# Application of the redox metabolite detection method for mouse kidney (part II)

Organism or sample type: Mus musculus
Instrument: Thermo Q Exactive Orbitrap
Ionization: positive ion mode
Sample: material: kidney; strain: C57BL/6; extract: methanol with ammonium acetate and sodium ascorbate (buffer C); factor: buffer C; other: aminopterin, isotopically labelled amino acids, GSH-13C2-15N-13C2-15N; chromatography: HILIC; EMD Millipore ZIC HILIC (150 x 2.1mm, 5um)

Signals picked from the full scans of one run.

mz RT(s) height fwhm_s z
891.858 792 9.0e4 7 -
198.906 792 8.5e4 119 -
186.912 792 8.1e4 72 -
369.250 794 3.1e5 28 1
151.625 794 3.0e5 20 -
179.128 799 1.0e5 28 -
214.032 799 7.7e4 65 -
357.249 801 3.7e5 26 1
189.135 801 1.7e5 26 -
144.102 801 7.8e4 31 -
242.161 805 6.3e4 24 -
226.904 805 5.5e4 57 -
261.192 807 1.7e5 24 -
799.139 810 9.0e4 9 -
258.110 812 6.1e5 9 -
118.086 812 4.0e5 9 -
162.112 812 3.7e5 9 -
329.218 812 2.5e5 20 1
319.161 812 2.0e5 28 -
132.077 812 1.7e5 11 -
165.087 812 1.0e5 7 -
137.046 812 8.0e4 11 -
314.171 812 7.0e4 15 -
252.134 812 6.8e4 22 -
202.069 812 6.0e4 39 -
157.170 814 1.5e5 82 -
798.956 814 7.3e4 11 -
239.148 814 5.6e4 322 -
122.006 816 6.4e4 426 -
325.160 821 7.0e5 22 1
347.142 821 2.3e5 22 -
487.214 821 1.0e5 20 -
857.571 825 5.4e4 9 -
104.107 827 6.3e5 9 -
118.086 827 3.6e5 11 -
659.594 827 8.1e4 35 -
714.477 831 2.5e5 24 -
779.519 831 2.2e5 25 -
322.910 831 7.7e4 89 -
779.611 834 1.9e5 27 -
244.933 834 6.2e4 239 -
366.066 834 5.2e4 16 -
779.793 836 2.0e5 18 -
660.057 836 1.1e5 15 -
779.884 836 9.1e4 12 -
714.643 838 5.4e5 28 -
714.727 838 4.7e5 33 -
659.825 838 2.3e5 18 -
933.286 838 1.7e5 10 -
659.748 838 1.6e5 23 -
307.161 838 1.2e5 36 -
659.979 838 1.1e5 16 -
755.900 838 6.4e4 12 -
714.810 840 3.9e5 27 -
714.560 840 3.7e5 35 3
160.076 840 3.2e5 65 1
355.154 840 1.9e5 91 -
659.671 840 1.7e5 20 -
881.550 840 1.6e5 10 -
779.429 840 1.6e5 35 -
659.903 840 1.5e5 28 -
991.492 840 1.5e5 9 -
779.337 840 1.4e5 13 -
881.604 840 1.2e5 13 -
779.245 840 7.5e4 14 -
714.977 842 2.4e5 25 -
129.102 842 1.4e5 22 -
715.061 842 1.4e5 15 -
177.102 842 1.3e5 55 -
881.439 842 5.9e4 26 -
231.069 843 1.4e5 24 -
835.258 843 8.1e4 19 -
660.134 843 7.1e4 9 -
755.759 843 7.0e4 16 -
779.701 845 1.3e5 49 -
991.428 845 7.8e4 17 -
258.110 846 2.7e5 9 -
118.086 846 1.4e5 10 -
132.077 846 1.2e5 7 -
162.112 846 1.0e5 6 -
835.312 846 9.6e4 13 -
297.041 846 6.7e4 22 -
148.110 846 6.7e4 20 -
714.309 846 5.4e4 16 -
155.127 848 7.6e5 20 -
169.095 848 4.7e5 22 -
705.056 848 2.9e5 23 -
260.171 848 2.8e5 24 -
991.680 848 2.0e5 7 -
769.151 848 2.0e5 16 -
933.523 848 1.9e5 13 -
933.405 848 1.9e5 27 -
991.742 848 1.8e5 15 -
137.103 848 1.8e5 22 -
769.425 848 1.5e5 24 -
225.052 848 1.2e5 22 -
793.546 848 1.2e5 16 -
84.081 848 9.9e4 22 -
226.086 848 8.4e4 24 -
318.213 848 8.0e4 16 -
651.206 848 7.9e4 30 -
363.046 848 6.5e4 18 -
291.024 848 6.1e4 19 -
289.053 848 5.4e4 16 -
651.285 848 5.4e4 31 -
358.201 848 5.3e4 17 -
191.077 849 3.5e5 24 -
705.140 849 2.8e5 30 -
991.617 849 1.6e5 32 -
769.060 849 1.5e5 20 -
857.370 849 1.1e5 36 -
835.152 849 8.9e4 7 -
209.074 849 8.7e4 22 -
793.697 849 8.6e4 9 -
835.416 849 8.5e4 19 -
705.557 849 8.3e4 15 -
210.108 849 6.7e4 20 -
769.243 851 2.2e5 16 -
991.805 851 1.8e5 13 -
933.230 851 1.4e5 19 -
768.970 851 9.8e4 36 -
881.716 851 9.3e4 30 -
857.670 851 8.3e4 24 -
835.203 851 7.2e4 25 -
755.710 851 6.2e4 15 -
857.270 851 5.3e4 19 -
705.223 852 2.6e5 33 -
933.641 852 1.0e5 24 1
755.851 852 9.3e4 15 -
123.594 852 8.3e4 18 -
793.393 852 7.1e4 16 -
704.889 852 7.1e4 21 -
835.363 852 6.5e4 19 -
704.973 854 1.6e5 36 3
991.555 854 1.4e5 22 -
793.595 854 9.8e4 16 -
845.866 854 6.5e4 19 -
705.473 855 1.3e5 19 -
933.463 855 1.3e5 15 -
845.964 855 6.9e4 18 -
755.667 855 5.3e4 6 -
705.390 857 2.0e5 28 -
769.334 857 1.4e5 21 -
651.053 857 1.3e5 19 -
881.662 857 1.1e5 13 -
881.494 857 1.1e5 22 -
933.169 857 9.9e4 27 -
650.899 857 6.9e4 10 -
705.641 857 6.3e4 16 -
721.500 858 1.0e5 7 -
881.826 858 5.4e4 25 -
846.066 860 7.7e4 22 -
714.393 861 1.1e5 10 -
769.516 863 1.2e5 12 -
650.821 863 5.7e4 24 -
218.186 864 1.6e5 58 -
933.345 866 1.5e5 10 -
793.444 870 9.0e4 22 -
255.097 872 4.3e5 39 1
175.110 872 1.0e5 15 -
137.071 873 6.1e5 37 -
933.580 875 7.4e4 7 -
162.907 876 1.3e5 172 -
175.110 878 1.8e5 18 -
116.071 881 1.0e5 34 -
175.127 882 2.1e5 21 -
399.251 882 7.8e4 16 -
933.286 882 7.1e4 27 -
219.083 884 1.1e5 22 -
130.097 884 1.0e5 30 -
176.116 885 4.5e5 28 1
197.101 885 3.1e5 22 -
258.110 887 1.2e5 9 -
70.065 887 9.3e4 27 -
769.151 887 6.8e4 10 -
881.771 887 6.8e4 7 -
253.096 887 6.7e4 21 -
184.124 888 1.9e5 25 -
158.092 888 1.2e5 27 -
881.719 888 6.8e4 16 -
184.130 888 5.6e4 22 -
175.182 888 5.2e4 19 -
881.662 890 7.8e4 13 -
175.181 890 6.5e4 22 -
115.964 891 6.7e4 416 -
175.128 893 1.5e5 18 -
714.477 894 6.4e4 24 -
224.881 894 6.2e4 165 -
184.889 899 1.2e5 184 -
933.466 900 5.5e4 15 -
991.553 903 7.6e4 28 -
154.948 915 5.3e4 296 -
189.135 918 1.0e5 25 -
220.919 926 6.3e4 360 -
258.110 945 9.1e4 9 -
371.101 954 9.9e4 187 -
118.086 966 3.0e5 6 -
148.060 966 1.1e5 7 -
147.076 966 9.5e4 7 -
165.087 966 8.6e4 12 -
137.046 966 6.1e4 16 -
714.727 966 5.5e4 13 -
258.110 976 3.7e5 7 -
132.077 976 1.1e5 6 -
162.112 976 7.4e4 7 -
113.107 978 4.5e5 132 -
236.897 979 5.9e4 347 -
258.110 999 1.4e5 9 -
120.102 1000 1.3e5 217 -
339.264 1002 2.7e5 310 -
130.933 1002 6.1e4 328 -
340.268 1009 5.8e4 292 -
708.873 1024 5.7e4 33 -
311.945 1030 1.4e5 178 -
275.207 1039 8.1e4 45 -
708.945 1042 5.6e4 18 -
139.018 1047 8.8e4 135 -
119.086 1054 4.5e5 66 -
378.900 1059 1.2e5 222 -
708.802 1059 5.6e4 24 -
259.916 1063 5.4e4 28 -
198.001 1068 1.9e5 187 -
257.967 1068 1.5e5 189 -
181.939 1068 1.3e5 31 -
96.957 1068 1.2e5 408 -
163.071 1068 8.1e4 34 -
256.983 1069 6.2e4 178 -
346.982 1077 1.7e5 184 -
351.937 1083 3.0e5 190 -
274.994 1083 6.8e4 166 -
400.883 1084 5.7e4 115 -
164.103 1086 2.1e5 57 -
251.978 1086 8.1e4 186 -
179.990 1086 5.3e4 202 -
373.945 1087 6.0e4 145 -
453.903 1092 5.3e4 144 -
233.967 1096 3.6e5 190 -
352.921 1098 1.2e5 189 -
375.937 1101 9.5e4 186 -
452.881 1102 8.1e4 198 -
277.957 1102 6.0e4 139 -
374.903 1104 3.3e5 204 -
300.923 1104 7.8e4 138 -
297.960 1107 1.1e5 166 -
234.180 1110 9.7e4 79 -
202.068 1113 5.5e4 79 -
155.990 1114 1.3e5 144 -
274.944 1116 2.9e5 189 -
174.001 1116 2.7e5 174 -
250.994 1116 9.9e4 163 -
438.841 1116 6.6e4 85 -
418.893 1117 1.3e5 162 -
196.967 1122 1.4e5 109 -
165.087 1126 5.6e5 42 -
172.097 1126 5.8e4 91 -
273.960 1128 3.0e5 183 -
440.875 1129 5.6e4 54 -
162.929 1131 3.1e5 394 -
197.017 1131 1.2e5 163 -
120.972 1131 8.9e4 386 -
195.983 1132 7.1e4 120 -
334.873 1132 6.2e4 75 -
375.903 1138 6.3e4 69 -
178.956 1144 5.3e4 99 -
296.926 1146 3.6e5 93 -
136.950 1146 1.4e5 386 -
422.864 1146 1.2e5 63 -
340.916 1146 1.1e5 73 -
406.888 1146 6.4e4 19 -
218.949 1147 2.3e5 48 -
362.898 1147 2.1e5 31 1
400.857 1147 8.2e4 27 -
280.911 1147 5.3e4 21 -
202.921 1149 4.2e5 61 -
184.920 1149 6.0e4 25 -
242.914 1149 5.5e4 24 -
186.944 1150 2.0e5 58 -
250.891 1150 1.0e5 25 -
366.869 1150 9.7e4 15 -
284.920 1150 8.8e4 18 -
186.912 1150 7.4e4 19 -
384.880 1150 6.8e4 13 -
322.879 1150 6.1e4 13 -
266.897 1150 5.9e4 16 -
268.893 1152 3.3e5 24 -
226.936 1152 1.6e5 24 -
292.908 1152 1.4e5 18 -
224.881 1152 8.5e4 18 -
226.904 1152 7.2e4 22 -
290.853 1152 7.1e4 16 -
388.851 1152 5.6e4 16 -
450.851 1152 5.6e4 15 -
308.885 1153 2.6e5 19 -
250.051 1153 1.1e5 30 -
306.902 1153 1.0e5 15 -
538.805 1153 6.9e4 10 -
372.874 1153 6.6e4 13 -
374.857 1155 2.5e5 18 -
414.850 1155 1.6e5 19 -
480.822 1155 1.2e5 22 -
464.844 1155 8.5e4 18 -
550.814 1155 8.0e4 57 -
478.839 1155 5.8e4 15 -
484.895 1156 2.8e5 55 -
180.964 1156 2.1e5 61 -
546.793 1156 1.5e5 18 -
206.943 1156 1.4e5 58 -
286.928 1156 1.2e5 54 -
358.880 1156 1.1e5 16 -
398.872 1156 8.1e4 22 -
586.786 1158 9.3e4 18 -
454.843 1158 5.9e4 10 -
378.879 1159 1.5e5 52 -
312.907 1159 1.4e5 54 -
418.871 1159 6.6e4 45 -
570.809 1159 5.6e4 24 -
444.851 1161 1.1e5 52 -
531.816 1161 1.1e5 46 -
584.799 1161 8.9e4 48 -
484.844 1162 9.6e4 49 -
551.812 1164 1.2e5 39 -
498.830 1164 1.0e5 43 -
234.077 1168 2.6e5 69 -
687.802 1168 1.5e5 39 -
128.948 1170 1.6e5 13 -
711.756 1170 8.8e4 39 -
276.914 1170 8.6e4 39 -
128.946 1170 6.7e4 22 -
678.782 1170 6.5e4 15 -
593.831 1170 6.2e4 33 -
937.777 1173 6.9e4 33 -
654.829 1174 4.9e5 42 -
738.812 1174 3.1e5 40 1
548.865 1174 2.6e5 46 -
716.830 1174 2.5e5 43 -
800.812 1174 2.0e5 31 -
769.812 1174 1.8e5 40 -
811.804 1174 1.6e5 39 -
793.766 1174 9.0e4 37 -
610.865 1174 8.6e4 43 -
466.857 1174 7.6e4 28 -
694.848 1174 7.1e4 45 -
812.304 1174 5.6e4 22 -
689.774 1174 5.6e4 31 -
804.758 1176 2.9e5 43 1
782.775 1176 2.6e5 43 -
128.949 1176 2.2e5 22 -
826.739 1176 2.0e5 42 -
674.839 1176 1.6e5 39 -
855.767 1176 1.3e5 34 -
709.784 1176 1.0e5 39 -
848.720 1176 8.1e4 34 -
842.803 1176 7.2e4 30 -
256.059 1176 6.8e4 39 -
912.695 1176 5.7e4 25 -
739.313 1176 5.4e4 37 2
499.828 1177 1.2e5 39 -
771.785 1177 1.2e5 39 -
758.821 1177 1.1e5 37 -
740.786 1177 1.0e5 33 -
837.729 1177 7.7e4 36 -
528.856 1177 6.9e4 42 -
728.323 1177 5.4e4 33 -
570.847 1179 4.8e5 45 1
780.803 1179 2.2e5 37 -
601.847 1179 1.6e5 40 -
645.811 1179 1.3e5 34 -
519.839 1179 1.2e5 36 -
583.811 1179 1.2e5 39 -
948.768 1179 1.2e5 33 -
594.802 1179 1.1e5 39 -
866.757 1179 1.0e5 36 -
959.758 1179 9.6e4 30 -
128.960 1179 9.0e4 31 -
678.771 1179 7.9e4 34 -
908.748 1179 7.1e4 30 -
990.759 1179 7.1e4 37 -
690.763 1179 5.7e4 31 -
530.829 1180 6.0e5 45 -
592.828 1180 5.5e5 43 -
614.811 1180 5.4e5 42 -
658.774 1180 4.9e5 45 -
676.811 1180 4.8e5 42 1
698.793 1180 4.0e5 43 -
592.803 1180 3.7e5 45 -
140.971 1180 3.6e5 64 -
720.775 1180 3.1e5 45 -
822.793 1180 2.8e5 39 1
696.821 1180 2.4e5 37 1
707.812 1180 2.3e5 37 -
612.838 1180 2.1e5 34 -
764.739 1180 2.0e5 43 -
581.838 1180 1.9e5 39 -
130.958 1180 1.9e5 33 -
875.776 1180 1.9e5 34 -
844.776 1180 1.9e5 36 -
643.838 1180 1.9e5 37 -
749.803 1180 1.9e5 37 -
541.820 1180 1.8e5 42 -
634.820 1180 1.7e5 39 -
